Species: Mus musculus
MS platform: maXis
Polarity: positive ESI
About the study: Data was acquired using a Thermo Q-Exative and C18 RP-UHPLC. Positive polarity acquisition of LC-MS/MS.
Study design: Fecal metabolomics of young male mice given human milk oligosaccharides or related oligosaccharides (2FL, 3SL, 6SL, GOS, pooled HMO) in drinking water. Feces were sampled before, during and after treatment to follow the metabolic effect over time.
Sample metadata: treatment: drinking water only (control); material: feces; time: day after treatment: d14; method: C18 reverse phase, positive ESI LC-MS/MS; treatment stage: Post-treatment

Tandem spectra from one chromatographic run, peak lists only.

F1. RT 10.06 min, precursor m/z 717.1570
[717.157, 100 | 679.469, 2 | 570.375, 1 | 563.387, 1 | 505.338, 1 | 483.306, 1 | 447.297, 2 | 425.265, 2 | 396.248, 2 | 389.255, 1]

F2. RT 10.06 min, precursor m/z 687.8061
[687.806, 100 | 639.440, 1 | 639.104, 2 | 468.306, 1 | 447.292, 1 | 389.254, 1 | 186.124, 1 | 175.134, 1 | 117.091, 1 | 108.087, 1]

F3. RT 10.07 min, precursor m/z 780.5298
[780.530, 100 | 776.836, 2 | 732.500, 2 | 732.164, 4 | 731.826, 2 | 731.495, 2 | 717.152, 2 | 702.821, 2 | 549.365, 2 | 405.260, 2]

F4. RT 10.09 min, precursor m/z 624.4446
[624.444, 100 | 622.052, 18 | 621.442, 1 | 607.425, 1 | 540.025, 2 | 505.352, 1 | 447.306, 2 | 433.293, 2 | 389.263, 2 | 375.246, 1]

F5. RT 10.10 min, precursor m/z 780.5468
[780.548, 100 | 778.552, 2 | 736.854, 2 | 736.187, 2 | 732.180, 2 | 731.842, 4 | 688.152, 2 | 687.483, 2 | 549.377, 2 | 505.345, 2]

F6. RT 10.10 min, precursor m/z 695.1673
[673.477, 63 | 673.144, 61 | 672.807, 71 | 490.327, 70 | 461.306, 81 | 447.306, 77 | 432.282, 100 | 403.260, 74 | 389.266, 70 | 377.228, 94]

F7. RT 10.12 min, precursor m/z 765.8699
[765.871, 100 | 717.506, 2 | 717.167, 3 | 716.828, 2 | 702.152, 2 | 673.143, 3 | 563.392, 2 | 411.262, 2 | 117.093, 2 | 115.077, 2]

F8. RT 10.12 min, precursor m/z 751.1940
[751.195, 100 | 749.546, 2 | 702.833, 4 | 702.497, 5 | 702.157, 3 | 697.148, 2 | 555.885, 2 | 403.262, 2 | 347.212, 2 | 117.095, 2]

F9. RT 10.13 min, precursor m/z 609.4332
[609.433, 100 | 563.394, 2 | 505.349, 2 | 447.307, 3 | 438.297, 1 | 409.789, 1 | 389.263, 3 | 313.211, 1 | 117.094, 1 | 108.088, 1]

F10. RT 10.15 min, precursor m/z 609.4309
[609.431, 100 | 563.393, 2 | 505.348, 1 | 447.308, 3 | 438.798, 1 | 409.781, 1 | 389.261, 2 | 331.219, 1 | 313.205, 1 | 157.125, 1]

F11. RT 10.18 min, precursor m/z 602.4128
[505.331, 56 | 496.326, 53 | 467.303, 81 | 447.288, 100 | 438.281, 68 | 409.762, 48 | 409.263, 80 | 389.246, 82 | 380.238, 61 | 331.203, 54]

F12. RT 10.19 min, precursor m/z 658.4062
[658.406, 100 | 621.381, 2 | 505.305, 1 | 453.267, 1 | 447.265, 2 | 424.245, 1 | 419.235, 1 | 389.226, 1 | 351.204, 1 | 117.084, 1]

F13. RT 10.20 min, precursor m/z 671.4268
[668.069, 64 | 621.383, 81 | 505.304, 95 | 475.275, 79 | 447.266, 100 | 446.259, 66 | 417.238, 63 | 405.221, 76 | 389.227, 82 | 331.187, 61]

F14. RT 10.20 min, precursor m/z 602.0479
[467.279, 90 | 447.267, 100 | 438.762, 56 | 438.262, 69 | 409.743, 54 | 409.242, 92 | 389.226, 92 | 380.222, 54 | 313.181, 75 | 117.084, 69]

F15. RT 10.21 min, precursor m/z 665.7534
[504.294, 90 | 475.271, 82 | 447.264, 70 | 438.259, 60 | 417.240, 64 | 405.222, 100 | 389.227, 95 | 388.221, 84 | 351.203, 82 | 133.079, 59]

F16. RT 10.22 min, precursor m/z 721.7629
[721.763, 100 | 673.400, 1 | 673.067, 1 | 672.734, 1 | 621.365, 1 | 505.296, 1 | 461.253, 1 | 389.222, 1 | 388.207, 1 | 175.119, 1]

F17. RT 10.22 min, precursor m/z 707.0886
[707.087, 100 | 675.145, 2 | 659.399, 2 | 659.063, 3 | 658.731, 5 | 658.396, 5 | 658.063, 5 | 505.295, 2 | 117.081, 2 | 108.078, 2]

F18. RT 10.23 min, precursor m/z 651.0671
[505.297, 52 | 482.278, 55 | 477.262, 59 | 453.258, 66 | 424.237, 85 | 419.226, 53 | 395.220, 82 | 389.220, 72 | 380.215, 100 | 361.191, 68]

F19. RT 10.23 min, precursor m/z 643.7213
[643.719, 100 | 563.332, 2 | 505.294, 4 | 447.257, 2 | 433.241, 2 | 429.249, 2 | 409.236, 2 | 375.205, 2 | 175.119, 2 | 108.077, 2]

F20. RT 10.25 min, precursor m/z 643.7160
[643.715, 100 | 563.330, 2 | 505.293, 2 | 460.260, 1 | 447.251, 3 | 433.242, 1 | 402.226, 1 | 389.214, 2 | 373.206, 1 | 117.081, 2]

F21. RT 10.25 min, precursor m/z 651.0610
[511.290, 67 | 505.291, 89 | 482.277, 85 | 453.756, 72 | 453.256, 84 | 424.238, 83 | 409.227, 82 | 380.216, 82 | 366.202, 77 | 117.080, 100]

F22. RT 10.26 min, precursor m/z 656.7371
[653.371, 88 | 651.378, 62 | 563.325, 69 | 505.288, 58 | 453.253, 100 | 447.252, 75 | 424.235, 64 | 419.227, 86 | 409.235, 84 | 351.195, 73]

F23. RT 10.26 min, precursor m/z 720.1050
[717.081, 100 | 716.745, 54 | 716.413, 41 | 679.400, 35 | 621.360, 43 | 490.270, 37 | 447.257, 58 | 432.230, 35 | 403.217, 43 | 389.217, 35]

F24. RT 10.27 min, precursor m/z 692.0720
[692.072, 100 | 673.052, 2 | 644.706, 2 | 644.045, 3 | 643.711, 5 | 643.374, 3 | 563.330, 3 | 405.208, 3 | 117.081, 3 | 108.076, 3]

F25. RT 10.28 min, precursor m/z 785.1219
[785.123, 100 | 737.425, 2 | 736.763, 4 | 736.425, 5 | 736.100, 4 | 709.400, 2 | 707.084, 3 | 706.738, 3 | 692.070, 3 | 569.321, 2]

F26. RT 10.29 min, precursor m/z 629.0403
[629.036, 100 | 627.352, 4 | 621.363, 2 | 505.290, 3 | 467.262, 2 | 447.249, 4 | 409.227, 2 | 389.212, 5 | 331.183, 2 | 117.079, 2]

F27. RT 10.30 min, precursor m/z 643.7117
[643.712, 100 | 642.113, 3 | 641.856, 2 | 621.360, 1 | 563.323, 1 | 460.260, 1 | 447.252, 1 | 433.238, 1 | 431.238, 1 | 389.215, 1]

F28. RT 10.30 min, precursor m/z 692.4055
[692.405, 100 | 643.708, 2 | 643.383, 1 | 563.324, 1 | 505.292, 1 | 504.284, 1 | 467.269, 1 | 438.253, 1 | 359.188, 1 | 117.081, 1]

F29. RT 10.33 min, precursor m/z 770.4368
[770.438, 100 | 768.479, 2 | 765.669, 2 | 722.083, 6 | 721.745, 6 | 721.420, 4 | 447.254, 2 | 417.218, 2 | 157.106, 2 | 117.078, 2]

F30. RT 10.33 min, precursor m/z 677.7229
[677.722, 100 | 675.875, 2 | 675.375, 3 | 675.121, 4 | 674.865, 4 | 629.028, 2 | 447.245, 2 | 419.216, 2 | 117.079, 3 | 108.075, 3]

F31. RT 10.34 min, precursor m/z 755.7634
[755.764, 100 | 753.427, 1 | 708.072, 2 | 707.737, 3 | 707.400, 5 | 707.066, 6 | 706.734, 6 | 548.291, 2 | 511.276, 1 | 453.243, 2]

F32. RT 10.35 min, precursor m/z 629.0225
[629.023, 100 | 621.347, 1 | 563.317, 1 | 505.278, 1 | 467.251, 1 | 447.241, 2 | 409.220, 1 | 389.206, 1 | 380.201, 2 | 117.078, 1]

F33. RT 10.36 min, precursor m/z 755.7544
[755.754, 100 | 707.732, 2 | 707.396, 3 | 707.055, 3 | 706.724, 3 | 692.048, 1 | 629.009, 1 | 433.225, 1 | 380.198, 1 | 115.063, 1]

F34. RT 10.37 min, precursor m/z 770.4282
[770.428, 100 | 722.080, 3 | 721.737, 2 | 721.400, 2 | 692.049, 2 | 621.344, 2 | 563.302, 2 | 477.244, 2 | 467.254, 2 | 349.143, 2]

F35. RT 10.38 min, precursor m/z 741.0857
[741.085, 100 | 721.732, 2 | 693.385, 2 | 693.062, 3 | 692.725, 4 | 692.389, 4 | 692.055, 6 | 677.717, 2 | 417.724, 2 | 395.209, 2]

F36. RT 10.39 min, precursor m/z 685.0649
[628.692, 64 | 533.286, 68 | 505.278, 80 | 475.761, 91 | 463.237, 65 | 447.243, 70 | 446.236, 68 | 438.240, 98 | 417.220, 69 | 117.077, 100]

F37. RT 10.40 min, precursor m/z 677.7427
[677.743, 100 | 651.381, 1 | 621.372, 1 | 593.342, 1 | 505.298, 1 | 447.259, 1 | 424.739, 1 | 424.241, 1 | 409.234, 1 | 395.222, 1]

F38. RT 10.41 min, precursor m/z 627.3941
[621.373, 67 | 563.335, 77 | 505.297, 90 | 467.274, 61 | 447.258, 100 | 438.256, 68 | 409.233, 59 | 389.220, 78 | 313.177, 58 | 117.081, 57]

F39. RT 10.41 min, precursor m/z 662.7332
[662.732, 100 | 643.727, 2 | 621.373, 2 | 505.293, 2 | 460.270, 2 | 447.262, 1 | 431.249, 2 | 373.211, 2 | 175.120, 2 | 108.080, 2]

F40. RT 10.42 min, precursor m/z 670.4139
[505.296, 65 | 482.276, 77 | 453.257, 94 | 438.250, 100 | 424.741, 61 | 424.241, 100 | 419.229, 79 | 409.238, 76 | 395.221, 83 | 313.175, 60]

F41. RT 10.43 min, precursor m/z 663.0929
[663.093, 100 | 621.398, 1 | 505.317, 1 | 496.302, 1 | 447.277, 2 | 438.272, 1 | 433.258, 1 | 402.244, 2 | 380.232, 1 | 117.086, 1]

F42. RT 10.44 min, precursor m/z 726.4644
[726.465, 100 | 723.451, 1 | 689.439, 1 | 678.430, 2 | 678.102, 4 | 677.766, 4 | 677.437, 2 | 439.262, 1 | 424.258, 1 | 402.242, 1]

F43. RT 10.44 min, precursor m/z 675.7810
[628.741, 96 | 563.357, 74 | 511.815, 70 | 505.315, 88 | 467.298, 78 | 453.276, 79 | 447.275, 100 | 438.270, 68 | 409.248, 87 | 380.230, 67]

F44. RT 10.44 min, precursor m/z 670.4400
[668.165, 94 | 667.667, 80 | 648.086, 73 | 477.280, 92 | 453.276, 68 | 447.278, 63 | 438.270, 100 | 424.760, 85 | 424.258, 83 | 419.245, 65]

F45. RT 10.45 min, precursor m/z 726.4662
[726.467, 100 | 678.437, 1 | 678.104, 2 | 677.770, 3 | 677.436, 2 | 489.300, 1 | 447.277, 1 | 438.270, 1 | 381.220, 1 | 352.199, 1]

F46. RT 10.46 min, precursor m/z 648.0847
[648.085, 100 | 621.397, 3 | 505.314, 2 | 447.281, 3 | 438.275, 2 | 409.252, 3 | 389.238, 4 | 351.212, 3 | 117.088, 3 | 108.080, 2]

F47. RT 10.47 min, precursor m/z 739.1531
[737.480, 47 | 736.470, 61 | 736.132, 99 | 735.799, 100 | 735.460, 81 | 621.400, 70 | 490.293, 60 | 447.277, 54 | 438.274, 50 | 432.258, 50]

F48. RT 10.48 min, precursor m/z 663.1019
[663.102, 100 | 607.389, 1 | 447.281, 2 | 433.264, 1 | 431.273, 1 | 409.259, 1 | 389.242, 1 | 375.225, 1 | 373.230, 1 | 175.129, 1]

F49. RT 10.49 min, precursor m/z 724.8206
[721.799, 77 | 721.467, 64 | 721.127, 100 | 678.450, 73 | 677.773, 85 | 677.440, 98 | 467.295, 60 | 447.281, 81 | 438.275, 74 | 409.259, 79]

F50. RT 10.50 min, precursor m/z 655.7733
[489.311, 64 | 460.291, 75 | 447.283, 86 | 438.278, 67 | 431.270, 75 | 409.251, 100 | 402.249, 83 | 389.241, 79 | 373.228, 65 | 117.087, 67]

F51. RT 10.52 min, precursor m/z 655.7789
[489.316, 57 | 460.294, 64 | 438.280, 71 | 433.275, 70 | 431.771, 58 | 409.258, 52 | 389.244, 100 | 380.242, 59 | 375.232, 53 | 373.236, 53]

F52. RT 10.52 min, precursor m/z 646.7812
[621.412, 86 | 563.370, 67 | 505.329, 86 | 496.326, 42 | 447.286, 55 | 438.280, 76 | 409.260, 100 | 389.244, 80 | 380.242, 71 | 371.236, 45]

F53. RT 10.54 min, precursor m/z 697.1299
[697.130, 100 | 649.093, 2 | 648.759, 4 | 648.429, 2 | 648.098, 2 | 511.331, 1 | 482.311, 1 | 453.290, 2 | 424.261, 2 | 409.261, 2]

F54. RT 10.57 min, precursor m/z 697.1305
[697.131, 100 | 648.767, 1 | 648.432, 1 | 648.098, 1 | 563.367, 1 | 482.307, 1 | 453.288, 1 | 447.288, 1 | 438.282, 1 | 395.245, 1]

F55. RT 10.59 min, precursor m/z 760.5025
[760.503, 100 | 712.476, 2 | 712.139, 8 | 711.806, 9 | 711.471, 6 | 696.794, 2 | 540.345, 2 | 475.306, 2 | 446.781, 2 | 388.240, 2]

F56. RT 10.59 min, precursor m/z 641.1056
[496.323, 59 | 467.303, 97 | 447.287, 89 | 438.782, 69 | 438.282, 86 | 409.260, 87 | 389.244, 100 | 380.238, 94 | 351.217, 57 | 117.090, 59]

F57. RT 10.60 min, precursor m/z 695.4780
[693.447, 31 | 649.101, 40 | 648.766, 53 | 648.433, 100 | 648.099, 79 | 621.409, 39 | 563.365, 28 | 447.288, 32 | 409.260, 29 | 361.219, 30]

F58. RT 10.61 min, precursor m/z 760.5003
[760.500, 100 | 712.464, 2 | 712.132, 3 | 711.802, 3 | 711.457, 2 | 697.120, 2 | 696.794, 2 | 635.405, 1 | 606.389, 2 | 417.254, 2]

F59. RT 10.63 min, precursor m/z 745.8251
[745.826, 100 | 726.472, 3 | 698.132, 2 | 697.799, 5 | 697.461, 9 | 697.130, 8 | 696.793, 6 | 511.330, 2 | 447.285, 1 | 395.236, 1]

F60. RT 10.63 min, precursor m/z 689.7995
[648.762, 54 | 648.430, 97 | 648.093, 51 | 482.306, 52 | 453.286, 70 | 438.782, 48 | 424.263, 100 | 409.260, 62 | 380.238, 58 | 117.090, 61]
